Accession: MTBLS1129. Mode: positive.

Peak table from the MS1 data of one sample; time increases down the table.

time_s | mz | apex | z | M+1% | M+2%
298 | 288.287 | 1.1e4 | 1 | 17 | -
299 | 245.077 | 8.5e3 | - | - | -
299 | 142.977 | 4.2e4 | - | - | -
299 | 239.966 | 7.3e3 | - | - | -
300 | 141.001 | 1.2e4 | - | - | -
300 | 158.961 | 1.3e4 | - | - | -
300 | 432.310 | 6.0e3 | - | - | -
301 | 279.093 | 5.3e4 | - | - | -
301 | 298.042 | 4.5e4 | - | - | -
301 | 88.951 | 2.6e4 | - | - | -
301 | 241.978 | 2.2e4 | - | - | -
301 | 198.939 | 1.8e4 | 1 | 16 | -
301 | 188.918 | 1.6e4 | - | - | -
301 | 318.875 | 1.2e4 | - | - | -
301 | 231.907 | 1.1e4 | - | - | -
301 | 280.101 | 7.1e3 | - | - | -
301 | 77.037 | 6.8e3 | - | - | -
301 | 100.110 | 5.8e3 | - | - | -
301 | 414.301 | 4.3e4 | - | - | -
301 | 167.012 | 1.7e4 | - | - | -
301 | 272.257 | 1.2e4 | 1 | 18 | -
301 | 255.945 | 1.0e4 | - | - | -
301 | 488.267 | 7.6e3 | 1 | 27 | -
301 | 254.249 | 6.9e3 | - | - | -
301 | 244.638 | 6.6e3 | - | - | -
301 | 472.301 | 6.3e3 | - | - | -
303 | 97.992 | 4.8e4 | - | - | -
304 | 255.945 | 1.0e4 | - | - | -
304 | 288.291 | 4.0e4 | 1 | 17 | -
304 | 255.942 | 1.0e4 | - | - | -
306 | 218.151 | 6.4e3 | - | - | -
306 | 215.158 | 5.4e4 | 1 | 12 | -
306 | 535.204 | 2.6e4 | 1 | 24 | 110
306 | 391.193 | 7.1e3 | 1 | 30 | 37
306 | 320.104 | 6.4e3 | - | - | -
306 | 491.228 | 5.7e4 | 1 | 22 | 50
307 | 318.104 | 1.3e4 | - | - | -
308 | 254.246 | 2.1e4 | 1 | 19 | -
308 | 255.945 | 1.1e4 | - | - | -
309 | 214.252 | 2.5e4 | - | - | -
309 | 184.002 | 1.4e4 | - | - | -
309 | 355.368 | 6.8e3 | - | - | -
309 | 352.984 | 6.0e3 | - | - | -
310 | 348.989 | 2.2e4 | 1 | 9 | 88
310 | 98.984 | 1.2e4 | 1 | 12 | -
310 | 327.008 | 1.1e4 | - | - | -
310 | 251.000 | 1.1e4 | - | - | -
310 | 329.004 | 1.0e4 | - | - | -
310 | 177.952 | 7.0e3 | - | - | -
310 | 252.998 | 6.3e3 | - | - | -
311 | 256.299 | 8.1e3 | - | - | -
312 | 123.040 | 1.3e4 | - | - | -
312 | 228.267 | 1.0e4 | - | - | -
312 | 339.370 | 1.4e4 | - | - | -
312 | 255.942 | 1.0e4 | - | - | -
313 | 344.281 | 1.3e4 | 1 | 22 | -
313 | 272.933 | 9.3e3 | - | - | -
315 | 218.151 | 6.1e3 | - | - | -
316 | 358.216 | 1.2e4 | - | - | -
316 | 839.458 | 7.9e3 | - | - | -
316 | 839.664 | 7.5e3 | - | - | -
317 | 839.263 | 7.7e3 | - | - | -
317 | 255.945 | 9.7e3 | - | - | -
318 | 126.994 | 6.7e3 | - | - | -
319 | 280.263 | 5.6e4 | 1 | 15 | -
319 | 387.323 | 5.3e4 | 1 | 21 | 3
319 | 298.273 | 7.9e3 | - | - | -
319 | 174.127 | 2.6e4 | 1 | 14 | -
320 | 324.235 | 1.2e4 | 1 | 24 | -
320 | 239.966 | 7.8e3 | - | - | -
321 | 372.230 | 9.4e3 | 1 | 28 | -
321 | 453.170 | 9.7e3 | 1 | 24 | -
321 | 165.046 | 6.8e3 | 2 | 18 | -
322 | 110.008 | 2.1e4 | - | - | -
323 | 236.999 | 7.2e3 | - | - | -
324 | 255.942 | 9.8e3 | - | - | -
324 | 358.293 | 6.2e3 | - | - | -
324 | 437.193 | 2.5e4 | 1 | 24 | -
325 | 268.261 | 1.0e4 | 1 | 18 | -
325 | 415.210 | 8.5e3 | 1 | 28 | -
325 | 185.114 | 9.0e3 | - | - | -
325 | 429.368 | 1.5e4 | 1 | 24 | -
326 | 346.197 | 2.6e4 | 1 | 17 | -
327 | 238.109 | 4.6e4 | 2 | 23 | -
327 | 459.465 | 4.1e4 | 1 | 8 | -
327 | 159.076 | 1.1e4 | - | - | -
327 | 307.127 | 1.0e4 | - | - | -
327 | 325.138 | 9.2e3 | - | - | -
327 | 230.122 | 8.2e3 | - | - | -
327 | 459.631 | 7.3e3 | - | - | -
327 | 482.322 | 8.0e3 | 1 | 29 | -
328 | 370.293 | 9.8e3 | - | - | -
328 | 413.337 | 5.0e4 | 1 | 21 | 4
328 | 288.197 | 1.0e4 | 1 | 17 | -
329 | 302.306 | 3.6e4 | 1 | 18 | -
329 | 337.233 | 5.8e3 | - | - | -
330 | 468.309 | 1.5e4 | 1 | 23 | -
330 | 165.046 | 7.1e3 | - | - | -
330 | 457.228 | 9.1e3 | 1 | 28 | -
330 | 420.294 | 9.0e3 | - | - | -
331 | 279.093 | 5.5e4 | - | - | -
331 | 298.041 | 3.3e4 | - | - | -
331 | 88.951 | 2.6e4 | - | - | -
331 | 241.978 | 2.2e4 | - | - | -
331 | 318.874 | 1.2e4 | - | - | -
331 | 316.050 | 8.8e3 | - | - | -
331 | 214.090 | 5.6e4 | - | - | -
331 | 539.208 | 2.3e4 | 1 | 24 | -
331 | 318.299 | 2.1e4 | 1 | 20 | -
331 | 151.034 | 7.4e3 | 1 | 17 | -
331 | 258.278 | 5.9e3 | - | - | -
331 | 158.027 | 3.2e4 | - | - | -
332 | 413.069 | 6.5e3 | 1 | 33 | 25
332 | 459.377 | 1.4e4 | 1 | 32 | -
332 | 357.278 | 7.4e3 | - | - | -
332 | 272.200 | 1.6e4 | - | - | -
332 | 272.933 | 8.0e3 | - | - | -
332 | 531.267 | 6.9e3 | 1 | 29 | -
332 | 215.093 | 6.1e3 | - | - | -
333 | 255.942 | 9.4e3 | - | - | -
333 | 82.014 | 8.3e3 | - | - | -
334 | 288.197 | 1.2e4 | 1 | 16 | -
334 | 255.945 | 1.1e4 | - | - | -
335 | 455.383 | 7.2e3 | 1 | 29 | -
336 | 426.259 | 1.1e4 | 1 | 24 | -
336 | 282.277 | 6.4e3 | - | - | -
337 | 382.313 | 1.5e4 | 1 | 21 | -
337 | 175.132 | 7.6e3 | - | - | -
337 | 149.060 | 7.4e3 | - | - | -
337 | 295.604 | 7.2e3 | - | - | -
337 | 253.633 | 5.2e4 | - | - | -
337 | 104.107 | 4.6e4 | - | - | -
337 | 490.290 | 1.9e4 | 1 | 23 | -
337 | 552.259 | 1.0e4 | 1 | 30 | -
337 | 468.531 | 8.3e3 | - | - | -
337 | 262.637 | 7.9e3 | - | - | -
338 | 338.105 | 3.3e4 | - | - | -
338 | 263.201 | 2.1e4 | - | - | -
339 | 357.278 | 9.0e3 | 1 | 26 | -
339 | 236.999 | 6.6e3 | - | - | -
339 | 452.275 | 6.0e3 | 1 | 23 | -
340 | 228.270 | 3.3e4 | 1 | 16 | -
340 | 518.322 | 1.6e4 | 1 | 25 | -
340 | 446.312 | 6.5e3 | - | - | -
341 | 494.321 | 3.1e4 | - | - | -
341 | 542.320 | 8.7e3 | 1 | 32 | -
341 | 147.035 | 6.6e3 | - | - | -
342 | 266.284 | 1.5e4 | 1 | 16 | -
342 | 255.942 | 9.6e3 | - | - | -
342 | 300.289 | 5.6e4 | 1 | 18 | 3
342 | 284.292 | 3.5e4 | - | - | -
342 | 322.270 | 2.6e4 | 1 | 18 | -
342 | 252.269 | 1.4e4 | - | - | -
342 | 282.583 | 6.0e3 | - | - | -
342 | 264.268 | 9.4e3 | - | - | -
344 | 255.945 | 8.9e3 | - | - | -
344 | 416.339 | 2.6e4 | - | - | -
344 | 149.060 | 1.2e4 | - | - | -
345 | 605.548 | 6.3e3 | - | - | -
346 | 337.075 | 3.1e4 | 1 | 27 | 19
346 | 242.282 | 1.3e4 | 1 | 17 | -
346 | 281.048 | 8.9e3 | 1 | 28 | -
346 | 374.317 | 8.1e3 | - | - | -
346 | 177.024 | 6.4e3 | 2 | 29 | -
346 | 186.030 | 6.0e3 | - | - | -
346 | 245.618 | 1.5e4 | 2 | 24 | -
346 | 474.257 | 9.6e3 | - | - | -
346 | 281.051 | 8.6e3 | - | - | -
346 | 490.223 | 8.5e3 | 1 | 26 | -
346 | 410.264 | 8.3e3 | 1 | 28 | -
346 | 434.265 | 7.6e3 | 1 | 27 | -
346 | 453.275 | 1.8e4 | 1 | 17 | -
346 | 447.179 | 1.4e4 | - | - | -
346 | 311.258 | 8.1e3 | 1 | 22 | -
347 | 81.521 | 2.7e4 | - | - | -
347 | 275.644 | 8.0e3 | - | - | -
348 | 516.305 | 4.3e4 | 1 | 22 | -
348 | 494.549 | 2.7e4 | - | - | -
348 | 578.276 | 1.9e4 | 1 | 30 | -
348 | 304.300 | 1.8e4 | 1 | 21 | -
348 | 308.615 | 1.2e4 | 2 | 32 | -
348 | 595.265 | 6.9e3 | 1 | 36 | -
349 | 255.193 | 3.0e4 | - | - | -
349 | 482.322 | 1.2e4 | 1 | 28 | -
350 | 337.103 | 6.9e3 | - | - | -
350 | 256.299 | 5.9e3 | - | - | -
350 | 277.236 | 7.8e3 | - | - | -
350 | 322.294 | 6.7e3 | - | - | -
351 | 255.945 | 9.0e3 | - | - | -
351 | 527.130 | 8.5e3 | 1 | 27 | 13
351 | 302.305 | 5.3e4 | 1 | 16 | -
351 | 343.244 | 3.0e4 | 1 | 17 | 3
351 | 300.221 | 1.4e4 | - | - | -
351 | 284.295 | 1.3e4 | 1 | 22 | -
351 | 511.155 | 1.5e4 | 1 | 25 | -
352 | 415.350 | 1.2e4 | 1 | 29 | -
352 | 337.269 | 1.1e4 | 1 | 25 | -
353 | 478.293 | 1.7e4 | 1 | 26 | 7
354 | 502.291 | 2.3e4 | 1 | 24 | -
354 | 361.272 | 9.8e3 | 1 | 27 | -
354 | 568.336 | 7.6e3 | 1 | 35 | -
354 | 604.287 | 6.1e3 | 1 | 30 | -
354 | 279.647 | 4.0e4 | 2 | 24 | -
354 | 542.320 | 1.4e4 | 1 | 27 | -
354 | 61.008 | 9.6e3 | - | - | -
354 | 442.352 | 1.3e4 | 1 | 26 | -
354 | 272.933 | 7.0e3 | - | - | -
355 | 544.338 | 3.5e4 | 1 | 26 | 6
355 | 165.049 | 6.5e3 | - | - | -
355 | 291.646 | 1.1e4 | 2 | 38 | -
356 | 440.276 | 8.2e3 | - | - | -
357 | 165.046 | 6.1e3 | - | - | -
357 | 398.325 | 4.2e4 | 1 | 21 | -
357 | 260.641 | 3.4e4 | 2 | 31 | -
357 | 255.942 | 8.5e3 | - | - | -
357 | 255.945 | 8.4e3 | - | - | -
357 | 566.274 | 6.4e3 | - | - | -
358 | 526.292 | 3.7e4 | 1 | 24 | -
358 | 504.303 | 1.3e4 | - | - | -
358 | 239.969 | 6.7e3 | - | - | -
359 | 236.999 | 6.1e3 | - | - | -
359 | 303.646 | 2.6e4 | 2 | 35 | -
359 | 457.397 | 9.4e3 | 1 | 31 | -
359 | 314.304 | 6.7e3 | - | - | -
359 | 473.197 | 3.7e4 | 1 | 19 | -
359 | 258.623 | 2.4e4 | 2 | 26 | -
359 | 500.274 | 2.2e4 | - | - | -
359 | 516.239 | 1.7e4 | 1 | 23 | -
359 | 478.515 | 1.0e4 | - | - | -
359 | 524.275 | 6.8e3 | - | - | -
360 | 590.319 | 1.5e4 | 1 | 28 | -
360 | 479.188 | 1.1e4 | - | - | -
360 | 455.186 | 1.1e4 | 1 | 24 | -
360 | 497.195 | 1.0e4 | 1 | 26 | -
360 | 270.625 | 9.0e3 | - | - | -
360 | 518.289 | 9.2e3 | 2 | 58 | -
361 | 279.093 | 5.8e4 | - | - | -
361 | 298.044 | 4.2e4 | - | - | -
361 | 241.977 | 2.1e4 | - | - | -
361 | 188.918 | 1.7e4 | - | - | -
361 | 198.938 | 1.5e4 | - | - | -
361 | 101.949 | 1.4e4 | - | - | -
361 | 318.876 | 1.4e4 | - | - | -
361 | 316.053 | 1.2e4 | - | - | -
361 | 231.907 | 1.1e4 | - | - | -
361 | 291.650 | 6.4e4 | 2 | 27 | -
361 | 604.293 | 6.3e4 | 1 | 27 | 6
361 | 566.320 | 4.2e4 | 1 | 23 | -
361 | 520.753 | 3.8e4 | 1 | 24 | -
361 | 539.313 | 3.0e4 | 2 | 57 | -
361 | 520.869 | 2.5e4 | 1 | 42 | -
361 | 621.284 | 2.1e4 | 1 | 23 | -
361 | 558.294 | 1.9e4 | 1 | 23 | -
361 | 483.248 | 1.7e4 | - | - | -
361 | 459.356 | 1.7e4 | - | - | -
361 | 272.163 | 1.5e4 | 2 | 51 | -
361 | 627.295 | 1.3e4 | - | - | -
361 | 542.561 | 1.3e4 | - | - | -
361 | 551.313 | 9.0e3 | 2 | 61 | -
361 | 588.312 | 7.4e3 | - | - | -
361 | 544.576 | 6.8e3 | - | - | -
361 | 521.989 | 6.1e3 | - | - | -
361 | 321.624 | 2.7e4 | 2 | 40 | -
361 | 313.636 | 1.2e4 | 2 | 42 | -
361 | 628.296 | 1.0e4 | 1 | 31 | -
361 | 240.099 | 7.2e3 | - | - | -
361 | 327.077 | 6.3e3 | 1 | 24 | -
361 | 283.657 | 6.2e3 | - | - | -
362 | 330.124 | 1.8e4 | 2 | 40 | -
362 | 603.292 | 1.8e4 | - | - | -
362 | 643.279 | 1.1e4 | 1 | 34 | -
362 | 472.343 | 9.1e3 | - | - | -
362 | 327.082 | 6.7e3 | - | - | -
362 | 436.282 | 2.4e4 | 1 | 20 | 6
362 | 659.248 | 1.0e4 | - | - | -
363 | 330.335 | 1.7e4 | 1 | 22 | -
363 | 239.966 | 7.0e3 | - | - | -
364 | 386.326 | 8.8e3 | 1 | 27 | -
364 | 448.340 | 4.0e4 | 1 | 24 | 4
366 | 466.294 | 1.5e4 | 1 | 20 | -
366 | 125.083 | 6.1e3 | - | - | -
367 | 235.169 | 1.8e4 | 1 | 17 | -
367 | 508.341 | 6.2e4 | 1 | 23 | 4
367 | 286.310 | 1.3e4 | - | - | -
368 | 273.646 | 1.5e4 | 2 | 33 | -
368 | 528.310 | 6.9e3 | 1 | 30 | -
368 | 268.298 | 6.8e3 | - | - | -
368 | 455.294 | 1.1e4 | - | - | -
368 | 454.294 | 6.1e4 | 1 | 17 | -
368 | 246.623 | 1.4e4 | - | - | -
368 | 449.196 | 8.3e3 | 1 | 20 | -
369 | 313.275 | 4.9e4 | 1 | 18 | -
369 | 476.274 | 9.5e3 | 1 | 27 | -
369 | 340.320 | 9.0e3 | - | - | -
369 | 452.274 | 7.1e3 | - | - | -
369 | 492.244 | 6.0e3 | 1 | 28 | -
369 | 570.355 | 1.9e4 | 1 | 28 | -
369 | 304.656 | 6.2e3 | 2 | 61 | -
369 | 279.233 | 4.3e4 | 1 | 19 | -
370 | 462.298 | 4.8e4 | 1 | 19 | 4
370 | 603.295 | 1.1e4 | 1 | 35 | -
370 | 534.293 | 1.0e4 | 1 | 25 | -
370 | 459.246 | 7.0e3 | - | - | -
370 | 496.567 | 6.1e4 | 1 | 10 | -
370 | 580.292 | 4.1e4 | 1 | 27 | 7
370 | 184.073 | 3.0e4 | - | - | -
370 | 309.623 | 2.1e4 | 2 | 31 | -
370 | 240.099 | 1.8e4 | 1 | 10 | -
370 | 276.654 | 1.5e4 | 2 | 29 | -
370 | 496.741 | 1.4e4 | - | - | -
370 | 597.280 | 1.3e4 | 1 | 31 | -
370 | 515.312 | 1.2e4 | 2 | 53 | -
370 | 301.635 | 8.3e3 | 2 | 51 | -
370 | 295.194 | 6.7e3 | - | - | -
370 | 336.218 | 1.2e4 | - | - | -
371 | 457.277 | 1.1e4 | 1 | 23 | -
372 | 332.333 | 1.1e4 | 1 | 21 | -
372 | 786.597 | 7.1e3 | - | - | -
372 | 239.966 | 6.8e3 | 1 | 21 | -
372 | 605.546 | 6.1e3 | - | - | -
372 | 125.086 | 5.9e3 | - | - | -
373 | 124.086 | 3.6e4 | - | - | -
373 | 140.999 | 1.5e4 | - | - | -
374 | 184.002 | 1.1e4 | - | - | -
374 | 255.945 | 8.4e3 | - | - | -
374 | 303.231 | 2.6e4 | 1 | 24 | -
374 | 840.563 | 6.9e3 | 1 | 44 | -
374 | 272.933 | 6.6e3 | - | - | -
374 | 99.513 | 5.9e3 | - | - | -
374 | 504.310 | 2.1e4 | 1 | 23 | -
374 | 239.969 | 6.6e3 | - | - | -
375 | 796.538 | 2.1e4 | 1 | 43 | 10
375 | 801.496 | 6.3e3 | 1 | 45 | -
375 | 642.359 | 5.8e3 | 1 | 32 | -
375 | 292.657 | 2.9e4 | 2 | 26 | -
375 | 600.347 | 8.5e3 | 1 | 28 | -
376 | 568.336 | 3.2e4 | 1 | 26 | -
376 | 336.309 | 2.9e4 | - | - | -
376 | 291.252 | 2.7e4 | 1 | 18 | -
376 | 757.469 | 2.0e4 | 1 | 39 | -
376 | 538.241 | 1.2e4 | 1 | 38 | -
376 | 265.600 | 8.1e3 | - | - | -
376 | 555.234 | 7.9e3 | - | - | -
376 | 782.562 | 7.2e3 | 1 | 42 | -
376 | 492.736 | 6.4e3 | - | - | -
376 | 467.207 | 6.3e3 | - | - | -
376 | 357.260 | 5.0e4 | 1 | 17 | -
376 | 365.135 | 1.0e4 | - | - | -
376 | 151.096 | 8.9e3 | - | - | -
376 | 247.637 | 8.4e3 | - | - | -
376 | 288.600 | 8.0e3 | - | - | -
376 | 510.213 | 7.4e3 | - | - | -
376 | 329.207 | 6.4e3 | - | - | -
376 | 473.269 | 3.9e4 | 2 | 44 | -
376 | 247.125 | 3.5e4 | - | - | -
376 | 454.679 | 3.1e4 | - | - | -
376 | 335.280 | 2.9e4 | - | - | -
376 | 366.336 | 2.9e4 | 1 | 22 | -
376 | 255.628 | 2.1e4 | 2 | 29 | -
376 | 490.222 | 1.8e4 | 1 | 20 | -
376 | 450.356 | 1.7e4 | 1 | 27 | -
376 | 454.788 | 1.7e4 | - | - | -
376 | 282.277 | 1.5e4 | - | - | -
376 | 259.150 | 1.3e4 | - | - | -
376 | 433.231 | 1.3e4 | 1 | 20 | -
376 | 604.304 | 6.5e3 | - | - | -
376 | 465.280 | 6.1e3 | 2 | 57 | -
377 | 945.522 | 1.6e4 | 1 | 43 | -
377 | 472.212 | 1.1e4 | - | - | -
377 | 431.186 | 7.5e3 | - | - | -
377 | 739.905 | 7.5e3 | 2 | 90 | -
377 | 713.442 | 4.9e4 | 1 | 34 | 8
377 | 945.513 | 1.6e4 | 1 | 44 | -
377 | 513.766 | 1.1e4 | 2 | 43 | -
377 | 505.277 | 1.0e4 | 2 | 58 | -
377 | 318.616 | 8.7e3 | - | - | -
377 | 463.764 | 8.6e3 | 2 | 45 | -
377 | 792.926 | 7.2e3 | - | - | -
377 | 486.298 | 2.8e4 | 2 | 68 | -
377 | 444.367 | 2.3e4 | 1 | 26 | -
377 | 482.736 | 1.7e4 | 2 | 44 | -
377 | 752.942 | 1.2e4 | 1 | 42 | -
377 | 472.769 | 1.2e4 | - | - | -
377 | 993.121 | 1.2e4 | 1 | 45 | -
377 | 474.749 | 6.4e3 | 1 | 36 | -
378 | 177.957 | 2.3e4 | - | - | -
378 | 971.591 | 1.0e4 | 1 | 68 | 30
378 | 647.436 | 9.6e3 | - | - | -
378 | 685.392 | 7.3e3 | 1 | 44 | -
378 | 136.931 | 7.1e3 | - | - | -
378 | 269.643 | 2.9e4 | 2 | 27 | -
378 | 500.681 | 2.7e4 | - | - | -
378 | 374.188 | 1.8e4 | - | - | -
378 | 503.286 | 1.5e4 | - | - | -
378 | 268.318 | 1.0e4 | - | - | -
378 | 275.634 | 9.8e3 | - | - | -
378 | 148.532 | 9.0e3 | - | - | -
378 | 926.515 | 7.9e3 | 1 | 51 | -
378 | 296.055 | 6.5e3 | - | - | -
378 | 314.028 | 6.4e3 | - | - | -
